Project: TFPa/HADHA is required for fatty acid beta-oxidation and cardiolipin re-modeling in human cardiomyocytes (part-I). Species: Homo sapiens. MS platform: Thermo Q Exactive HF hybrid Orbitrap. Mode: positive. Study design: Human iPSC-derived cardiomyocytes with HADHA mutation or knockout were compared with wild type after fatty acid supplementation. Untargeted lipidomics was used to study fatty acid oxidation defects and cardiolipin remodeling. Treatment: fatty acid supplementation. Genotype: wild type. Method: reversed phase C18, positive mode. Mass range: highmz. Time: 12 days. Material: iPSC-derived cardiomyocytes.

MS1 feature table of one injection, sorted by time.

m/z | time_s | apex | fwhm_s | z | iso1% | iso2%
1590.1978 | 345 | 8.3e5 | 7 | 1 | 80 | 39
1515.1604 | 345 | 6.2e5 | 2 | - | - | -
1530.1218 | 346 | 1.8e6 | 4 | 1 | 91 | 38
1542.2199 | 347 | 1.3e6 | 2 | 1 | 92 | 43
1620.1593 | 347 | 4.9e5 | 4 | 1 | 87 | 52
1526.1791 | 347 | 4.8e5 | 4 | 1 | 32 | -
1550.1899 | 348 | 5.9e5 | 3 | - | - | -
1592.2390 | 348 | 5.2e5 | 2 | 1 | 107 | 49
1574.1902 | 348 | 5.1e5 | 3 | 1 | 95 | 43
1568.2272 | 348 | 3.9e5 | 3 | 1 | 88 | -
1320.1169 | 348 | 3.9e5 | 3 | 1 | 84 | 40
1236.9643 | 350 | 1.6e6 | 3 | 1 | 86 | 37
1342.9281 | 350 | 1.4e6 | 3 | 1 | 95 | 44
1214.9824 | 350 | 1.4e6 | 3 | 1 | 84 | 41
1370.1325 | 350 | 5.0e5 | 3 | 1 | 87 | 38
1551.1955 | 350 | 4.3e5 | 4 | 1 | 39 | 12
1426.0610 | 352 | 1.3e6 | 2 | 1 | 85 | 59
1494.0897 | 352 | 9.9e5 | 3 | 1 | 88 | 107
1498.1634 | 352 | 9.2e5 | 3 | 1 | 88 | -
1562.1476 | 352 | 5.0e5 | 2 | 1 | 95 | -
1404.0794 | 352 | 6.7e6 | 3 | 1 | 87 | 41
1472.1054 | 352 | 3.7e6 | 3 | 1 | 92 | 43
1476.0740 | 353 | 1.7e6 | 3 | 1 | 90 | 47
1544.1093 | 353 | 9.4e5 | 4 | 1 | 97 | -
1608.1954 | 353 | 4.7e5 | 3 | 1 | 89 | -
1461.1742 | 353 | 7.6e5 | 3 | 1 | 78 | 38
1498.1330 | 353 | 4.6e5 | 5 | - | - | -
1595.1377 | 353 | 4.4e5 | 5 | - | - | -
1454.0948 | 354 | 2.1e7 | 3 | 1 | 92 | 46
1522.1197 | 354 | 6.9e6 | 3 | 1 | 97 | 46
1590.1831 | 354 | 5.1e6 | 4 | 1 | 97 | 53
1511.1893 | 354 | 2.9e6 | 4 | 1 | 90 | 43
1564.1670 | 354 | 2.2e6 | 4 | 1 | 103 | 62
1548.1515 | 354 | 7.8e5 | 7 | - | - | -
1537.2075 | 354 | 5.0e5 | 3 | - | - | -
1377.8578 | 354 | 4.0e5 | 6 | 1 | 72 | 41
1430.0937 | 354 | 1.2e6 | 4 | 1 | 90 | 43
1504.1111 | 355 | 4.5e7 | 4 | 1 | 95 | 49
1526.0867 | 355 | 2.2e6 | 5 | 1 | 105 | 49
1538.2098 | 355 | 5.8e5 | 3 | 1 | 39 | -
1355.8753 | 355 | 4.4e5 | 4 | 1 | 72 | -
1504.3300 | 355 | 4.2e5 | 4 | 1 | 90 | 48
1890.8760 | 355 | 3.8e5 | 4 | 2 | 138 | -
1480.1101 | 356 | 7.8e6 | 4 | 1 | 93 | 46
1530.1236 | 356 | 5.5e6 | 4 | 1 | 99 | 55
1464.1357 | 356 | 1.0e6 | 3 | 1 | 101 | 54
1600.2216 | 356 | 5.7e5 | 3 | 1 | 111 | 54
1574.2045 | 356 | 3.8e5 | 2 | 1 | 88 | -
1514.1512 | 356 | 1.3e7 | 3 | 1 | 95 | 49
1521.2257 | 356 | 4.7e5 | 4 | 1 | 94 | 35
1540.1666 | 357 | 5.0e6 | 3 | 1 | 98 | -
1490.1530 | 357 | 3.4e6 | 3 | 1 | 93 | 46
1536.1320 | 357 | 2.8e6 | 3 | 1 | 87 | -
1502.0911 | 357 | 8.3e5 | 4 | 1 | 98 | -
1549.1571 | 357 | 7.2e5 | 7 | - | - | -
1552.1028 | 357 | 5.5e5 | 4 | 1 | 92 | 65
1467.1550 | 357 | 3.7e5 | 3 | 1 | 39 | 14
1524.1963 | 357 | 6.2e6 | 2 | 1 | 94 | 46
1562.1441 | 357 | 1.2e6 | 6 | 1 | 88 | -
1512.1303 | 358 | 9.7e5 | 3 | 1 | 93 | -
1547.1629 | 358 | 3.8e5 | 3 | - | - | -
1546.1809 | 358 | 5.2e5 | 2 | - | - | -
1550.2118 | 359 | 7.5e6 | 4 | 1 | 96 | 47
1572.1941 | 359 | 1.4e6 | 3 | - | - | -
1599.2818 | 360 | 1.7e6 | 2 | - | - | -
1567.1853 | 360 | 6.5e5 | 10 | - | - | -
1575.2687 | 360 | 4.3e5 | 5 | - | - | -
1574.1600 | 360 | 4.3e5 | 3 | 1 | 57 | -
1600.2840 | 360 | 2.9e6 | 3 | 1 | 64 | -
1584.2286 | 360 | 1.8e6 | 2 | 1 | 106 | 67
1621.2615 | 360 | 9.1e5 | 3 | 1 | 90 | 40
1580.6826 | 360 | 5.0e5 | 4 | - | - | -
1560.1300 | 360 | 4.9e5 | 2 | 1 | 88 | -
1215.9293 | 360 | 4.9e5 | 3 | 2 | 153 | -
1610.7419 | 360 | 4.7e5 | 3 | 1 | 40 | -
1974.9906 | 360 | 3.9e5 | 3 | - | - | -
1576.2271 | 362 | 6.2e7 | 4 | 1 | 99 | 51
1598.2069 | 362 | 8.5e6 | 4 | 1 | 89 | 37
1517.1714 | 362 | 4.1e6 | 4 | 1 | 50 | 19
1542.1797 | 362 | 2.7e6 | 4 | 1 | 70 | 36
1204.4030 | 362 | 1.6e6 | 3 | 2 | 145 | -
1538.1459 | 362 | 1.6e6 | 6 | 1 | 93 | -
1598.7102 | 362 | 1.5e6 | 3 | 1 | 80 | 28
1587.7147 | 362 | 1.1e6 | 3 | 2 | 114 | -
1610.2436 | 362 | 1.0e6 | 4 | 1 | 97 | 63
1564.1571 | 362 | 1.0e6 | 5 | 1 | 68 | -
1573.2685 | 362 | 8.5e5 | 6 | 1 | 97 | -
1568.1945 | 362 | 7.9e5 | 3 | 1 | 120 | 61
1568.6834 | 362 | 4.9e5 | 4 | 2 | 194 | -
1548.1921 | 362 | 4.4e5 | 2 | 1 | 84 | -
1581.6865 | 362 | 4.2e5 | 3 | 1 | 58 | -
1602.2394 | 362 | 4.5e6 | 4 | 1 | 98 | 49
1628.1620 | 362 | 7.9e5 | 6 | 1 | 109 | 66
1632.2099 | 362 | 5.2e5 | 4 | 1 | 81 | 49
1591.1851 | 362 | 4.9e5 | 5 | - | - | -
1624.2274 | 362 | 4.2e5 | 3 | 1 | 103 | -
1613.6918 | 362 | 3.9e5 | 4 | 1 | 85 | -
1554.2022 | 362 | 3.7e5 | 6 | 1 | 73 | 82
1584.1955 | 363 | 8.7e6 | 3 | 1 | 97 | 50
1558.1800 | 363 | 3.9e6 | 3 | 1 | 101 | 52
1606.1759 | 363 | 3.7e6 | 4 | 1 | 103 | 58
1524.1319 | 363 | 8.6e5 | 4 | 1 | 92 | 48
1602.6965 | 363 | 7.5e5 | 4 | 1 | 100 | -
1498.1228 | 363 | 4.2e5 | 3 | 1 | 93 | 43
1593.1677 | 364 | 1.8e6 | 4 | 1 | 67 | 29
1614.1567 | 364 | 9.8e5 | 5 | 1 | 98 | 59
1580.1566 | 364 | 1.1e6 | 4 | 1 | 141 | 81
1566.1501 | 364 | 1.7e6 | 3 | 1 | 99 | 49
1588.1277 | 365 | 9.3e5 | 3 | 1 | 106 | 54
1562.1122 | 365 | 5.2e5 | 2 | 1 | 84 | -
1610.1116 | 365 | 3.9e5 | 3 | 1 | 87 | 55
1490.1175 | 366 | 7.6e5 | 3 | 1 | 90 | 43
1516.1347 | 366 | 6.8e5 | 2 | 1 | 88 | 43
1512.0989 | 366 | 5.3e5 | 3 | 1 | 84 | 45
1538.1217 | 366 | 4.9e5 | 3 | 1 | 98 | -
1440.1015 | 368 | 1.1e6 | 3 | 1 | 89 | 42
1462.0831 | 368 | 7.8e5 | 3 | 1 | 90 | 42
1484.0649 | 369 | 4.3e5 | 3 | 1 | 98 | 43
1205.0401 | 369 | 4.2e5 | 3 | 1 | 92 | 41
1506.0457 | 369 | 4.1e5 | 3 | 1 | 90 | 40
1359.8495 | 371 | 2.0e7 | 4 | 1 | 77 | 34
1337.8669 | 371 | 4.9e6 | 3 | 1 | 74 | 33
1466.1164 | 371 | 1.2e6 | 2 | 1 | 74 | 40
1231.0553 | 371 | 8.7e5 | 2 | 1 | 83 | 34
1488.0976 | 371 | 6.0e5 | 2 | 1 | 96 | -
1474.1215 | 371 | 4.2e5 | 3 | 1 | 86 | 47
1333.8334 | 371 | 6.7e6 | 5 | 1 | 74 | 32
1311.8514 | 371 | 1.6e6 | 4 | 1 | 78 | 34
1891.9003 | 372 | 4.3e5 | 3 | - | - | -
1496.1452 | 372 | 3.8e5 | 4 | - | - | -
1891.4003 | 373 | 4.6e5 | 3 | 1 | 78 | 48
1492.1322 | 373 | 9.9e6 | 4 | 1 | 90 | 45
1500.1365 | 373 | 5.6e6 | 4 | 1 | 92 | 46
1514.1132 | 373 | 4.4e6 | 5 | 1 | 100 | 47
1522.1176 | 373 | 1.8e6 | 5 | 1 | 94 | 53
1518.1436 | 373 | 1.5e6 | 3 | 1 | 81 | 41
1536.0918 | 373 | 1.3e6 | 5 | 1 | 95 | 59
1526.1530 | 373 | 1.1e6 | 3 | 1 | 96 | 49
1508.1420 | 373 | 8.8e5 | 4 | 1 | 93 | 45
1540.1255 | 373 | 7.6e5 | 3 | 1 | 80 | 61
1544.0913 | 373 | 5.1e5 | 5 | 1 | 96 | 56
1534.1828 | 373 | 4.1e5 | 5 | 1 | 107 | -
1558.0723 | 374 | 5.2e5 | 6 | 1 | 99 | 54
1548.1369 | 375 | 4.1e5 | 3 | 1 | 97 | 66
1265.8490 | 379 | 1.6e6 | 4 | 1 | 73 | 32
1287.8306 | 379 | 1.5e6 | 4 | 1 | 74 | 32
1309.8126 | 379 | 6.3e5 | 3 | 1 | 75 | 33
1528.2073 | 381 | 7.5e5 | 2 | 1 | 95 | 47
1550.1889 | 381 | 5.6e5 | 3 | 1 | 98 | 87
1560.1746 | 382 | 2.5e6 | 3 | 1 | 99 | 53
1582.1554 | 382 | 1.2e6 | 3 | 1 | 109 | 59
1604.1367 | 382 | 7.3e5 | 4 | 1 | 104 | 56
1626.1185 | 382 | 4.0e5 | 4 | 1 | 107 | -
1534.1584 | 383 | 5.4e5 | 3 | 1 | 96 | -
1587.2161 | 391 | 7.6e5 | 4 | 1 | 106 | 56
1565.2348 | 392 | 2.2e6 | 4 | 1 | 97 | 53
1460.1431 | 392 | 4.9e5 | 4 | 1 | 96 | 48
1543.2523 | 392 | 2.7e6 | 4 | 1 | 95 | 50
1242.0051 | 392 | 8.1e5 | 4 | 2 | 161 | -
1633.2579 | 392 | 7.9e5 | 4 | 1 | 117 | 63
1528.1705 | 392 | 4.2e5 | 4 | 1 | 96 | 47
1606.7902 | 392 | 4.0e5 | 4 | 2 | 158 | -
1626.3624 | 393 | 7.5e6 | 3 | 1 | 105 | 56
1648.3455 | 393 | 2.7e6 | 4 | 1 | 117 | 62
1611.2763 | 393 | 9.9e5 | 4 | 1 | 104 | 52
1517.2365 | 393 | 6.3e5 | 4 | 1 | 98 | 69
1539.2195 | 393 | 5.0e5 | 5 | 1 | 102 | 79
1600.3479 | 394 | 5.0e6 | 3 | 1 | 102 | 53
1622.3314 | 394 | 2.3e6 | 4 | 1 | 109 | 62
1574.3339 | 394 | 1.1e6 | 3 | 1 | 105 | 51
1228.9976 | 394 | 8.4e5 | 4 | 2 | 151 | -
1596.3102 | 394 | 6.8e5 | 5 | 1 | 83 | -
1635.8461 | 394 | 4.7e5 | 3 | 2 | 105 | -
1569.2688 | 394 | 3.9e5 | 5 | 1 | 84 | -
1262.0539 | 407 | 5.4e5 | 3 | 1 | 89 | -
1212.0386 | 407 | 4.4e5 | 3 | 1 | 86 | 37
1340.8912 | 409 | 5.9e5 | 4 | 1 | 44 | -
1339.8882 | 410 | 7.6e5 | 4 | - | - | -
1361.8698 | 410 | 1.5e6 | 4 | 1 | 77 | 33
1208.1763 | 425 | 1.2e6 | 4 | 1 | 87 | 39
1318.2379 | 448 | 1.9e6 | 3 | 1 | 91 | 44
1292.2224 | 449 | 1.1e6 | 3 | 1 | 86 | 38
1518.9452 | 528 | 6.7e5 | 5 | 1 | 47 | 14
1539.9272 | 528 | 4.8e5 | 5 | 1 | 97 | 50
1469.9352 | 528 | 4.6e5 | 3 | 1 | 40 | -
1467.9273 | 529 | 9.3e5 | 3 | 1 | 94 | -
1489.9113 | 530 | 7.3e5 | 4 | 1 | 81 | 44
1440.9916 | 530 | 3.1e6 | 5 | 1 | 87 | 43
1445.9462 | 530 | 2.2e6 | 7 | - | - | -
1491.0069 | 530 | 2.0e6 | 6 | 1 | 91 | -
1447.9538 | 530 | 9.9e5 | 7 | - | - | -
1426.9733 | 530 | 4.5e5 | 5 | 1 | 30 | -
1423.9641 | 531 | 3.2e6 | 5 | 1 | 86 | -
1495.9507 | 532 | 2.5e6 | 8 | 1 | 59 | -
1446.9496 | 532 | 2.0e6 | 7 | - | - | -
1425.9706 | 532 | 1.4e6 | 5 | - | - | -
1448.9579 | 532 | 4.0e5 | 7 | - | - | -
1537.0830 | 533 | 5.6e5 | 4 | 1 | 101 | 55
1467.0065 | 534 | 5.0e7 | 5 | 1 | 93 | 45
1449.9807 | 534 | 4.9e7 | 5 | 1 | 88 | 41
1487.9314 | 534 | 8.4e5 | 5 | 1 | 99 | 56
1471.9599 | 534 | 3.8e7 | 5 | 1 | 87 | 44
1496.0417 | 534 | 6.9e5 | 3 | 1 | 42 | 11
1493.9387 | 535 | 4.2e6 | 7 | 1 | 96 | -
1494.4434 | 535 | 1.3e6 | 7 | 1 | 63 | 16
1505.4346 | 535 | 1.2e6 | 7 | 1 | 62 | -
1454.9956 | 535 | 4.1e5 | 5 | - | - | -
1517.4293 | 535 | 5.5e5 | 5 | - | - | -
1509.9099 | 535 | 4.0e5 | 7 | - | - | -
1515.9248 | 537 | 1.9e6 | 9 | 1 | 101 | 54
1505.9367 | 537 | 1.1e6 | 7 | 1 | 38 | -
1516.4269 | 537 | 7.8e5 | 8 | 2 | 252 | -
1504.9326 | 537 | 6.4e5 | 8 | - | - | -
1573.8836 | 537 | 5.4e5 | 6 | 1 | 99 | 84
1475.9934 | 538 | 3.3e6 | 4 | 1 | 82 | 40
1499.9845 | 538 | 1.1e6 | 5 | 1 | 36 | -
1518.4420 | 538 | 4.4e5 | 5 | 2 | 114 | -
1493.0223 | 538 | 3.4e6 | 4 | 1 | 73 | 35
1507.4506 | 538 | 4.1e5 | 4 | 2 | 94 | -
1497.9757 | 539 | 2.2e6 | 5 | 1 | 88 | -
1519.9570 | 540 | 9.7e5 | 5 | 1 | 86 | 45
1541.9421 | 541 | 5.6e5 | 5 | 1 | 103 | -
1425.9796 | 552 | 1.8e6 | 5 | 1 | 93 | 42
1493.0228 | 552 | 1.3e6 | 4 | 1 | 86 | -
1447.9619 | 552 | 1.3e6 | 5 | 1 | 86 | 90
1524.9970 | 552 | 6.7e5 | 5 | 1 | 55 | 16
1575.8988 | 552 | 4.8e5 | 4 | 1 | 109 | 98
1495.9553 | 552 | 3.1e6 | 5 | 1 | 97 | 70
1443.0066 | 552 | 1.9e6 | 3 | 1 | 82 | 42
1517.9409 | 552 | 1.7e6 | 8 | 1 | 93 | 53
1519.0371 | 552 | 8.9e5 | 3 | 1 | 91 | 46
1451.9961 | 553 | 2.0e7 | 6 | 1 | 87 | 43
1469.0224 | 553 | 2.0e7 | 6 | 1 | 91 | 44
1473.9760 | 553 | 1.3e7 | 6 | 1 | 87 | 49
1496.4597 | 553 | 8.5e5 | 5 | 1 | 67 | -
1518.4424 | 553 | 6.5e5 | 5 | 2 | 237 | -
1456.0080 | 555 | 8.3e5 | 6 | - | - | -
1473.0431 | 555 | 6.6e5 | 6 | - | - | -
1508.9624 | 555 | 5.1e5 | 8 | 1 | 105 | -
1495.0374 | 555 | 9.8e6 | 5 | 1 | 88 | 42
1478.0096 | 555 | 9.8e6 | 5 | 1 | 85 | 41
1499.9910 | 555 | 5.5e6 | 6 | 1 | 91 | 51
1509.4675 | 556 | 6.1e5 | 7 | - | - | -
1520.4586 | 557 | 5.6e5 | 7 | 1 | 56 | -
1521.9709 | 558 | 1.6e6 | 7 | 1 | 83 | 43
1543.9572 | 558 | 8.1e5 | 7 | - | - | -
1544.9606 | 559 | 7.9e5 | 7 | 1 | 50 | 19
1449.9788 | 572 | 4.6e5 | 7 | - | - | -
1497.9691 | 572 | 1.1e6 | 6 | 1 | 107 | -
1519.9568 | 572 | 8.9e5 | 7 | 1 | 91 | 61
1427.9958 | 572 | 4.9e5 | 6 | 1 | 87 | -
1445.0230 | 572 | 4.6e5 | 6 | 1 | 81 | 41
1450.9824 | 572 | 3.8e5 | 7 | - | - | -
1475.9925 | 573 | 2.7e6 | 6 | 1 | 92 | 53
1454.0116 | 574 | 3.6e6 | 6 | 1 | 90 | 41
1471.0384 | 574 | 3.4e6 | 6 | 1 | 93 | 46
1505.0225 | 574 | 4.5e5 | 6 | - | - | -
1457.0212 | 575 | 5.0e5 | 6 | - | - | -
1497.0539 | 576 | 3.5e6 | 5 | 1 | 86 | 39
1480.0264 | 576 | 3.5e6 | 5 | 1 | 90 | 42
1523.9853 | 576 | 1.0e6 | 7 | 1 | 93 | 50
1545.9728 | 576 | 7.3e5 | 7 | - | - | -
1502.0075 | 576 | 2.4e6 | 6 | 1 | 92 | 47
1546.9764 | 576 | 6.3e5 | 7 | 1 | 56 | 24
1506.0412 | 576 | 6.7e5 | 5 | 1 | 84 | 39
1523.0664 | 576 | 5.9e5 | 5 | 1 | 81 | 41
1528.0239 | 576 | 4.8e5 | 5 | 1 | 98 | -
1456.0283 | 592 | 4.5e5 | 6 | - | - | -
1473.0553 | 593 | 4.4e5 | 5 | - | - | -
1478.0097 | 593 | 4.1e5 | 6 | 1 | 88 | -
1457.0321 | 593 | 4.1e5 | 5 | 1 | 45 | -
1482.0436 | 595 | 3.8e5 | 8 | 1 | 88 | 41
1706.4493 | 599 | 5.4e5 | 4 | 1 | 117 | 69
1732.4650 | 600 | 9.4e5 | 4 | 1 | 123 | 77
1758.4803 | 601 | 9.0e5 | 4 | 1 | 123 | 78
1784.4947 | 601 | 4.7e5 | 4 | 1 | 123 | 77
1784.4946 | 614 | 9.0e5 | 4 | 1 | 128 | 85
1810.5102 | 614 | 7.6e5 | 5 | 1 | 124 | 84
1758.4792 | 614 | 6.8e5 | 3 | 1 | 121 | -
1836.5259 | 614 | 4.4e5 | 6 | 1 | 124 | 83
1708.4634 | 617 | 4.8e5 | 4 | 1 | 121 | -
1320.1590 | 617 | 3.9e5 | 4 | 1 | 101 | 48
1632.4315 | 618 | 6.5e5 | 3 | 1 | 114 | 66
1734.4784 | 618 | 6.3e5 | 4 | 1 | 119 | -
1658.4469 | 620 | 1.5e6 | 3 | 1 | 115 | 67
1760.4924 | 620 | 6.8e5 | 3 | 1 | 129 | -
1684.4619 | 620 | 3.1e6 | 4 | 1 | 119 | 71
1787.5112 | 620 | 6.0e5 | 3 | - | - | -
1679.5071 | 620 | 6.2e5 | 4 | 1 | 118 | 71
1736.4927 | 622 | 6.2e6 | 4 | 1 | 121 | 75
1710.4775 | 622 | 5.6e6 | 4 | 1 | 119 | 74
1731.5379 | 622 | 1.4e6 | 3 | 1 | 126 | 78
1705.5226 | 622 | 1.3e6 | 3 | 1 | 120 | 71
1762.5080 | 623 | 3.8e6 | 4 | 1 | 121 | 77
1757.5535 | 623 | 8.0e5 | 3 | 1 | 123 | 78
1788.5237 | 625 | 1.9e6 | 4 | 1 | 121 | 76
1840.5582 | 632 | 8.2e5 | 4 | 1 | 129 | 85
1814.5435 | 632 | 7.4e5 | 5 | 1 | 130 | 87
1866.5735 | 634 | 5.4e5 | 4 | 1 | 138 | 92
1814.5428 | 639 | 5.4e5 | 3 | 1 | 126 | 86
1840.5580 | 639 | 4.9e5 | 3 | 1 | 131 | 87
1738.5063 | 640 | 1.4e6 | 3 | 1 | 125 | -
1712.4897 | 640 | 5.2e5 | 2 | 1 | 116 | -
1764.5213 | 641 | 1.5e6 | 3 | 1 | 126 | -
1636.4612 | 641 | 1.3e6 | 3 | 1 | 119 | 64
1790.5369 | 641 | 7.5e5 | 4 | 1 | 127 | -
1631.5065 | 641 | 5.7e5 | 4 | 1 | 110 | 69
1662.4769 | 642 | 4.4e6 | 4 | 1 | 113 | 67
1480.3254 | 642 | 4.0e5 | 5 | 1 | 113 | 63
1688.4926 | 642 | 7.2e6 | 4 | 1 | 118 | 70
1657.5221 | 642 | 1.8e6 | 4 | 1 | 114 | 69
1683.5381 | 643 | 3.1e6 | 4 | 1 | 118 | 73
1506.3403 | 643 | 4.5e5 | 5 | - | - | -
1709.5534 | 643 | 3.1e6 | 5 | - | - | -
1717.5173 | 643 | 2.4e6 | 5 | 1 | 32 | -
1711.5598 | 643 | 2.3e6 | 5 | - | - | -
1710.5566 | 644 | 3.7e6 | 5 | - | - | -
1319.2335 | 644 | 1.4e6 | 4 | 1 | 94 | 50
1712.5649 | 644 | 9.5e5 | 4 | 1 | 32 | -
1293.2179 | 644 | 7.4e5 | 5 | 1 | 94 | 47
1714.5080 | 644 | 7.8e6 | 5 | 1 | 120 | 73
1740.5235 | 644 | 7.0e6 | 5 | 1 | 122 | 76
1735.5688 | 644 | 2.3e6 | 4 | 1 | 124 | 80
1507.3439 | 644 | 5.2e5 | 5 | 1 | 58 | 19
1324.1883 | 645 | 4.9e5 | 5 | 1 | 85 | 53
1766.5390 | 646 | 4.8e6 | 4 | 1 | 124 | 80
1761.5843 | 646 | 1.4e6 | 4 | 1 | 134 | 79
1792.5549 | 646 | 2.5e6 | 4 | 1 | 122 | 82
1787.6006 | 646 | 6.4e5 | 4 | 1 | 115 | 73
1818.5709 | 648 | 7.3e5 | 5 | 1 | 133 | 84
1692.5241 | 665 | 9.4e5 | 4 | 1 | 119 | 76
1718.5401 | 665 | 2.7e6 | 4 | 1 | 121 | 74
1715.5921 | 665 | 8.0e5 | 4 | - | - | -
1687.5697 | 665 | 3.9e5 | 4 | 1 | 118 | 67
1744.5556 | 666 | 3.9e6 | 4 | 1 | 121 | 77
1739.6012 | 666 | 1.5e6 | 4 | 1 | 125 | 78
1713.5856 | 666 | 1.1e6 | 4 | 1 | 118 | -
1770.5705 | 667 | 3.3e6 | 5 | 1 | 127 | 78
1765.6162 | 667 | 1.3e6 | 4 | 1 | 125 | 76
1791.6313 | 667 | 6.6e5 | 4 | 1 | 124 | 84
1796.5859 | 668 | 1.9e6 | 4 | 1 | 128 | 84
1822.6013 | 668 | 8.0e5 | 5 | 1 | 126 | 85
1432.2849 | 673 | 1.5e6 | 4 | 1 | 107 | 60
1380.2541 | 673 | 1.1e6 | 3 | 1 | 104 | 54
1427.3302 | 673 | 7.5e5 | 4 | 1 | 105 | 60
1375.2993 | 673 | 4.4e5 | 3 | 1 | 105 | 57
1520.3947 | 674 | 4.3e5 | 3 | 1 | 113 | 62
1546.4103 | 675 | 4.2e5 | 4 | 1 | 112 | 65
1660.5365 | 676 | 1.0e6 | 3 | 1 | 116 | 70
1634.5212 | 676 | 7.8e5 | 4 | 1 | 116 | 68
1686.5522 | 676 | 7.0e5 | 4 | 1 | 113 | 70
1431.1497 | 695 | 8.8e5 | 2 | - | - | -
1432.1933 | 696 | 4.4e5 | 3 | 1 | 83 | -
1545.4803 | 696 | 4.1e5 | 4 | - | - | -
1431.3617 | 696 | 1.7e8 | 5 | 1 | 107 | 58
1436.3111 | 696 | 3.3e7 | 7 | 1 | 110 | 61
1414.3339 | 696 | 1.0e7 | 5 | 1 | 104 | 58
1431.1493 | 696 | 1.0e6 | 2 | 1 | 112 | 61
1431.5731 | 697 | 6.9e5 | 3 | 1 | 128 | 74
1432.5315 | 697 | 5.8e5 | 5 | - | - | -
1546.4890 | 697 | 4.7e5 | 3 | - | - | -
1550.4400 | 698 | 6.2e5 | 5 | 1 | 103 | 77
1576.4573 | 700 | 5.4e5 | 4 | 1 | 103 | 59
1283.0715 | 716 | 5.4e5 | 3 | 1 | 96 | 47
1288.0254 | 716 | 3.7e5 | 3 | 1 | 96 | -
1241.0245 | 719 | 3.9e5 | 2 | 1 | 92 | 45
1281.0553 | 723 | 4.0e6 | 2 | 1 | 97 | 47
1286.0072 | 723 | 1.4e6 | 2 | 1 | 96 | 46
1351.1320 | 723 | 9.7e5 | 2 | 1 | 100 | 54
1263.1903 | 729 | 6.5e6 | 2 | 1 | 99 | 49
1268.1397 | 729 | 4.7e5 | 2 | 1 | 108 | 56
1329.2372 | 732 | 4.0e5 | 2 | 1 | 109 | -
1331.2518 | 733 | 1.9e7 | 2 | 1 | 106 | 55
1336.1986 | 733 | 1.1e6 | 2 | 1 | 111 | 59
1394.1638 | 733 | 5.4e5 | 2 | 1 | 100 | 77
1404.2595 | 736 | 7.4e5 | 2 | - | - | -
1406.2712 | 736 | 4.9e5 | 2 | 1 | 36 | 12
1462.2249 | 736 | 3.9e5 | 2 | 1 | 106 | 83
1399.3147 | 736 | 1.2e7 | 2 | 1 | 110 | 61
1402.3203 | 736 | 2.8e6 | 2 | 1 | 28 | -
1405.2674 | 736 | 9.1e5 | 2 | - | - | -
1467.3783 | 739 | 2.6e6 | 2 | 1 | 118 | 68
1535.4396 | 741 | 4.8e5 | 2 | 1 | 121 | 73
